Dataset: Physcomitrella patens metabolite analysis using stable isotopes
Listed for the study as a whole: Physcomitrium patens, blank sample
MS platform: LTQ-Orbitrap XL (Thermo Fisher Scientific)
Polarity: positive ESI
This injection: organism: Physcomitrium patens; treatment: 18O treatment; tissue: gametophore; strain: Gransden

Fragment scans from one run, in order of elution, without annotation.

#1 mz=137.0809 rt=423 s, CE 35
<mass_to_charge>128.1002 123.0575 121.9124 120.1482 118.9927 110.1149 101.0305 95.0543 93.1192 81.1142 67.0007</mass_to_charge>
<rel>64 8 5 4 77 12 92 100 11 72 4</rel>

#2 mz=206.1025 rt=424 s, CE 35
<mass_to_charge>188.0394 170.0894 160.1399 142.1241 84.0796</mass_to_charge>
<rel>50 100 42 7 4</rel>

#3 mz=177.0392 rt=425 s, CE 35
<mass_to_charge>158.8975 140.9734 134.1440 129.1293 95.1156</mass_to_charge>
<rel>6 100 6 7 6</rel>

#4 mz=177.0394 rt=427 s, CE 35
<mass_to_charge>158.9600 140.9914 134.0549 129.0909 95.0892</mass_to_charge>
<rel>10 100 16 8 7</rel>

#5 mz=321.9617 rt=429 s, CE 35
<mass_to_charge>277.9718</mass_to_charge>
<rel>100</rel>

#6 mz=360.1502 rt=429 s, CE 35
<mass_to_charge>342.8328 341.7908 324.7672 323.7290 307.0510 288.9648 276.7224 270.1518 198.0766 180.0456</mass_to_charge>
<rel>87 6 100 7 6 9 5 8 4 5</rel>

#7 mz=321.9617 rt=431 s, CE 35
<mass_to_charge>278.0061</mass_to_charge>
<rel>100</rel>

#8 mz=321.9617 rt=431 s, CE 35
<mass_to_charge>304.9794 286.9221 279.0350 278.0051 276.9484 261.0009 232.9836</mass_to_charge>
<rel>75 32 37 5 37 100 38</rel>

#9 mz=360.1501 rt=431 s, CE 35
<mass_to_charge>342.8181 342.0482 324.7344 323.6686 316.0704 307.0203 289.1260 270.1754 198.0543 180.1326 163.1754</mass_to_charge>
<rel>75 21 100 5 5 7 9 7 6 6 4</rel>

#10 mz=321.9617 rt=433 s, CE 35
<mass_to_charge>277.9964</mass_to_charge>
<rel>100</rel>

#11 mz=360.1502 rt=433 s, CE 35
<mass_to_charge>342.8475 342.1814 341.3648 324.8571 324.1328 315.9942 307.0876 300.1570 298.0234 288.9233 276.8664 270.1711 198.1377 180.1120 163.0496 145.0531</mass_to_charge>
<rel>91 24 5 100 24 6 9 5 5 14 4 5 6 6 6 4</rel>

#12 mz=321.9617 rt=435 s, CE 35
<mass_to_charge>278.0024</mass_to_charge>
<rel>100</rel>

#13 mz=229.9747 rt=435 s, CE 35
<mass_to_charge>211.8885 185.9984 184.0029 167.9988 157.9388 140.0664 113.9826</mass_to_charge>
<rel>15 15 100 43 19 5 15</rel>

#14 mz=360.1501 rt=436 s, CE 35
<mass_to_charge>342.9998 342.3076 325.0178 324.2051 316.1453 306.8244 297.9206 289.1234 270.1140 258.9602 198.2177</mass_to_charge>
<rel>91 25 100 20 6 14 5 10 5 6 6</rel>

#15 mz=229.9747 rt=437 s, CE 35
<mass_to_charge>211.9082 185.9828 184.0133 167.9939 157.8738 139.9842 114.0493</mass_to_charge>
<rel>14 13 100 46 20 5 17</rel>

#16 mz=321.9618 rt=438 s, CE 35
<mass_to_charge>278.0073</mass_to_charge>
<rel>100</rel>

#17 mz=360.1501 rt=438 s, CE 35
<mass_to_charge>342.9443 342.1341 324.8642 324.1786 323.3841 316.0121 307.0663 306.1791 298.0464 289.1506 198.1196</mass_to_charge>
<rel>88 18 100 21 4 7 7 4 4 10 7</rel>

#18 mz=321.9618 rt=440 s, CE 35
<mass_to_charge>277.9957</mass_to_charge>
<rel>100</rel>

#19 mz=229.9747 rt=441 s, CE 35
<mass_to_charge>211.9322 188.9008 185.9499 184.0087 167.9925 157.9555 139.9675 114.0359</mass_to_charge>
<rel>15 4 10 100 44 19 6 17</rel>

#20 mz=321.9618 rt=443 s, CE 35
<mass_to_charge>278.0491</mass_to_charge>
<rel>100</rel>

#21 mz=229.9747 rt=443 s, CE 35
<mass_to_charge>213.0800 211.9876 188.9971 185.9805 184.9991 183.9779 169.0684 167.9440 158.9544 157.9290 139.9998 114.0232</mass_to_charge>
<rel>4 13 5 9 9 100 5 49 4 18 7 22</rel>

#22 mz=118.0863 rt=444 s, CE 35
<mass_to_charge>72.0616</mass_to_charge>
<rel>100</rel>

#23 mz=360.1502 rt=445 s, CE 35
<mass_to_charge>342.7698 341.9638 324.8312 324.1713 315.8860 306.9246 289.0636 198.1760 163.0824</mass_to_charge>
<rel>100 19 87 13 8 10 13 6 6</rel>

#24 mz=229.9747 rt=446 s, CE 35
<mass_to_charge>211.9580 186.0004 185.0746 184.0166 167.9808 157.8455 140.1429 113.9740</mass_to_charge>
<rel>14 8 9 100 49 20 6 20</rel>

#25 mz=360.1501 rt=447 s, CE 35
<mass_to_charge>343.1050 324.9930 324.2728 316.1501 306.9906 306.3058 289.0503 276.7315 270.0892 198.1710 180.1378 145.0780</mass_to_charge>
<rel>73 100 33 8 11 4 14 7 5 8 9 5</rel>

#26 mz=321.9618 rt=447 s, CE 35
<mass_to_charge>278.0052</mass_to_charge>
<rel>100</rel>

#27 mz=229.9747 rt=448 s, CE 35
<mass_to_charge>211.9569 211.1975 189.0050 186.0201 185.0825 183.9896 168.0339 157.8204 139.9427 113.9766</mass_to_charge>
<rel>12 5 5 9 10 100 44 21 6 20</rel>

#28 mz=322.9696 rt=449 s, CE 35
<mass_to_charge>304.9178 286.9977 279.0098 278.0059 276.9897 260.9493 232.9480 206.9911</mass_to_charge>
<rel>79 30 20 8 40 100 40 4</rel>

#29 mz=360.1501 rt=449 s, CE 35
<mass_to_charge>342.8150 342.1223 341.1543 324.9642 324.2430 316.0184 306.9549 288.8236 259.0683 198.1679 180.0500 163.0399 127.1207</mass_to_charge>
<rel>98 17 4 100 32 7 11 20 5 6 7 5 5</rel>

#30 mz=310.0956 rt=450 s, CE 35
<mass_to_charge>292.1129 282.0699 233.0518 181.0395 164.0259</mass_to_charge>
<rel>11 7 16 100 28</rel>

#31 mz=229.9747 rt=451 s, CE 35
<mass_to_charge>211.9495 211.2201 189.0529 186.0060 184.9989 183.9738 168.9909 167.9969 157.8684 140.0203 113.9836</mass_to_charge>
<rel>12 6 5 9 11 100 4 47 21 6 22</rel>

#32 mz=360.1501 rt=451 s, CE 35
<mass_to_charge>342.7960 342.0558 324.8722 324.1605 316.0556 306.7057 288.9958 258.8745 198.0999 179.8667</mass_to_charge>
<rel>100 23 90 38 7 12 16 5 6 7</rel>

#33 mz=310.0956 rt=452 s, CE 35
<mass_to_charge>293.2013 292.2252 282.1362 233.0714 181.0952 164.0231</mass_to_charge>
<rel>4 9 11 17 100 26</rel>

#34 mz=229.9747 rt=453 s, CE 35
<mass_to_charge>211.9674 211.0283 188.9764 186.0122 185.0734 183.9709 168.0232 159.0417 157.9344 142.1894 140.0178 113.9619</mass_to_charge>
<rel>12 6 5 8 9 100 45 4 17 4 6 21</rel>

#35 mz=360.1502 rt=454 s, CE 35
<mass_to_charge>342.9395 342.3075 341.3020 324.9700 324.2313 321.8079 318.9127 315.9845 307.0372 306.0080 289.0319 276.8026 198.0541 180.0075 162.9904 145.1775 127.1058</mass_to_charge>
<rel>100 26 7 94 33 4 4 9 11 7 15 5 5 14 6 5 4</rel>

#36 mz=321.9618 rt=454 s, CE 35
<mass_to_charge>277.9775</mass_to_charge>
<rel>100</rel>

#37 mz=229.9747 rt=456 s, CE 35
<mass_to_charge>211.9987 211.2140 188.9860 185.9833 185.0306 184.0139 169.0284 167.9724 157.8684 139.9593 113.9402</mass_to_charge>
<rel>13 5 4 10 9 100 5 46 22 6 21</rel>

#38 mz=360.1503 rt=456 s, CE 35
<mass_to_charge>342.8985 341.9058 324.8853 324.0773 322.0161 316.0621 289.0512 277.0271 198.1726 180.1212 163.0472</mass_to_charge>
<rel>100 12 88 32 5 6 11 4 7 6 4</rel>

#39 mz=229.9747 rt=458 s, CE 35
<mass_to_charge>211.9948 188.9560 185.9827 185.0194 183.9957 169.1299 167.9631 157.8455 142.1369 140.0054 113.9585</mass_to_charge>
<rel>11 5 9 10 100 4 47 21 4 7 18</rel>

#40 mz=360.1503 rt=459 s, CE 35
<mass_to_charge>342.8911 342.0836 324.9408 324.0062 321.8290 315.9829 315.0107 307.0345 306.2980 289.0974 276.9231 198.1454 180.0625</mass_to_charge>
<rel>100 22 97 20 5 11 5 16 8 13 5 4 7</rel>

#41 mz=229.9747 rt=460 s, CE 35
<mass_to_charge>211.9711 211.2325 189.9169 188.9708 185.9998 185.0185 183.9574 167.9649 157.9894 139.9801 113.9715</mass_to_charge>
<rel>15 5 4 5 8 10 100 45 17 6 21</rel>

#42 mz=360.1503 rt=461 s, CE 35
<mass_to_charge>350.7541 342.8072 342.1301 341.3453 324.9068 324.0307 321.9784 316.0780 307.1337 288.9498 259.0462 198.1350 180.1511 163.0276 145.0126</mass_to_charge>
<rel>4 81 34 5 100 26 5 9 12 13 5 9 8 5 5</rel>

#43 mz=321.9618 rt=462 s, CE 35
<mass_to_charge>278.0026</mass_to_charge>
<rel>100</rel>

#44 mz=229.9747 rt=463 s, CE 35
<mass_to_charge>211.9895 211.1673 188.9515 185.9833 185.0081 183.9413 169.0544 167.9906 159.0563 158.0430 142.1080 140.0056 113.9577</mass_to_charge>
<rel>13 7 6 9 9 100 5 47 4 16 4 6 21</rel>

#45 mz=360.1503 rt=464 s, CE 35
<mass_to_charge>342.6924 324.9807 324.2483 316.0247 314.0636 307.0286 306.1846 298.0472 288.9862 276.7603</mass_to_charge>
<rel>100 62 44 12 4 7 5 4 9 5</rel>

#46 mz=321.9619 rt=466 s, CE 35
<mass_to_charge>278.0026</mass_to_charge>
<rel>100</rel>

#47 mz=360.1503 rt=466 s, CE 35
<mass_to_charge>342.8908 342.1875 341.3499 325.0364 324.2227 322.0429 318.8337 316.0520 315.3665 313.9767 306.8873 298.1133 289.0131 276.9068 258.7180 198.2471 180.1206</mass_to_charge>
<rel>97 37 5 100 37 7 6 20 7 7 27 4 19 9 4 7 10</rel>

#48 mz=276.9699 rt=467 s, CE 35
<mass_to_charge>259.1204 236.0096 204.9924</mass_to_charge>
<rel>5 9 100</rel>

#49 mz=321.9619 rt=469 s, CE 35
<mass_to_charge>278.0095</mass_to_charge>
<rel>100</rel>

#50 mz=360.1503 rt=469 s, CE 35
<mass_to_charge>343.0160 342.1563 324.9854 324.2928 318.9414 315.9097 315.0801 314.2157 306.9245 289.0945 288.2818 213.1046 198.1377</mass_to_charge>
<rel>100 45 92 51 11 16 5 4 17 12 7 4 5</rel>

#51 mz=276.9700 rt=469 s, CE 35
<mass_to_charge>259.1147 236.0775 205.0088</mass_to_charge>
<rel>5 9 100</rel>

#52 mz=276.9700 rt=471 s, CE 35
<mass_to_charge>259.0165 236.0845 221.1342 204.8766</mass_to_charge>
<rel>6 7 5 100</rel>

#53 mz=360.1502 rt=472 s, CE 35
<mass_to_charge>342.7965 341.9906 325.0350 324.3687 323.3737 318.9365 316.1250 315.3547 306.8532 297.9968 297.0353 289.0361 276.0490 162.9698</mass_to_charge>
<rel>100 26 96 29 7 8 13 12 16 4 6 12 7 5</rel>

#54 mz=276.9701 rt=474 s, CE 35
<mass_to_charge>259.1061 236.0327 204.9479</mass_to_charge>
<rel>5 7 100</rel>

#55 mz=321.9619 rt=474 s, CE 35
<mass_to_charge>285.8795 278.0935</mass_to_charge>
<rel>4 100</rel>

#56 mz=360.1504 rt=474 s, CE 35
<mass_to_charge>342.8044 342.0381 324.9687 324.2102 322.1244 318.9712 316.1422 314.8959 306.8829 305.9193 297.9844 289.1107 270.9428 198.1836 180.1162 162.8952 127.0989</mass_to_charge>
<rel>100 37 89 31 9 14 18 8 10 6 8 13 5 5 6 6 4</rel>

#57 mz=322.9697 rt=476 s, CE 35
<mass_to_charge>304.9260 287.0241 279.0969 276.9474 261.0098 233.0119</mass_to_charge>
<rel>85 30 29 39 100 44</rel>

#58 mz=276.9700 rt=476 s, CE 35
<mass_to_charge>259.0370 236.1043 204.9562</mass_to_charge>
<rel>5 6 100</rel>

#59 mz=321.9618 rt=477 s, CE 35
<mass_to_charge>277.9943</mass_to_charge>
<rel>100</rel>

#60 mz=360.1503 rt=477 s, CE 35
<mass_to_charge>348.8998 342.9674 342.1410 325.0020 324.2798 318.8173 316.0926 314.2209 306.9429 298.1132 288.9749 287.8958</mass_to_charge>
<rel>7 79 42 100 47 11 12 9 12 11 8 6</rel>
